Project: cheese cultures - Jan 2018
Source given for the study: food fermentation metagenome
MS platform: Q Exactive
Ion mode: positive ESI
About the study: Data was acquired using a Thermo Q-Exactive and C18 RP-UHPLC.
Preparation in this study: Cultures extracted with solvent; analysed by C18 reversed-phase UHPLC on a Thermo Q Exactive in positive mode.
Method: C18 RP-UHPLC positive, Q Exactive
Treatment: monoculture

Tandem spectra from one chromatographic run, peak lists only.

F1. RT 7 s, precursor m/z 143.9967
79.0180 8
84.9597 100
88.0231 4
97.0075 13
102.0128 4
102.9701 19
120.0235 41
120.9807 7
121.9660 4
122.0191 58

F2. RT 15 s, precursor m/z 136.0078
64.9851 34
71.0293 46
76.9330 65
84.9197 38
90.9478 35
91.0540 100
95.0432 35
117.9592 55

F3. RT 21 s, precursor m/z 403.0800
62.9821 13
104.9922 27
116.9920 10
120.9871 47
135.0025 17
164.9310 9
165.0139 8
177.0133 60
305.0835 19
403.0820 100

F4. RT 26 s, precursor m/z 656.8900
80.9479 26
82.9450 7
256.8218 2
308.7620 3
365.1054 100
366.1064 13

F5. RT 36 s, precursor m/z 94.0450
62.0242 3
67.0546 2
71.0293 100
80.0345 19

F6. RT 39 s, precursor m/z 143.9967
84.9597 100
97.0075 7
98.0600 3
102.9701 19
113.0293 4
120.0235 23
120.9808 6
121.9659 3
122.0191 30
126.0370 4

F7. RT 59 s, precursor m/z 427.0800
70.0654 6
80.9480 10
170.9967 11
189.0073 17
219.0181 8
261.0278 65
279.0385 100
302.0545 6
307.0324 5
321.0487 21

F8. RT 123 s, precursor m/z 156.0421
72.9373 68
73.9378 6
90.9476 24
113.9636 100
114.9657 17
115.9639 20
131.9741 46
132.9758 10
133.9744 6
156.0420 9

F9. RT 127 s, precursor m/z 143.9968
79.0180 6
84.9598 100
88.0231 4
97.0075 10
102.0129 3
102.9702 21
120.0235 36
120.9808 6
121.9660 4
122.0191 52

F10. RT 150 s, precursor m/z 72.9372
55.0547 100
55.9349 13
56.0580 5
57.0578 26
72.9373 87

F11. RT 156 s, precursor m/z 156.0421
72.9373 66
73.9378 10
90.9476 25
113.9636 100
114.9648 19
115.9639 23
131.9741 43
132.9759 11
133.9743 7
156.0420 9

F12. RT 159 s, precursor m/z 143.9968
72.0810 3
79.0180 13
84.9597 100
88.0231 7
97.0076 11
102.9702 20
120.0235 36
120.9808 7
121.9660 4
122.0191 59
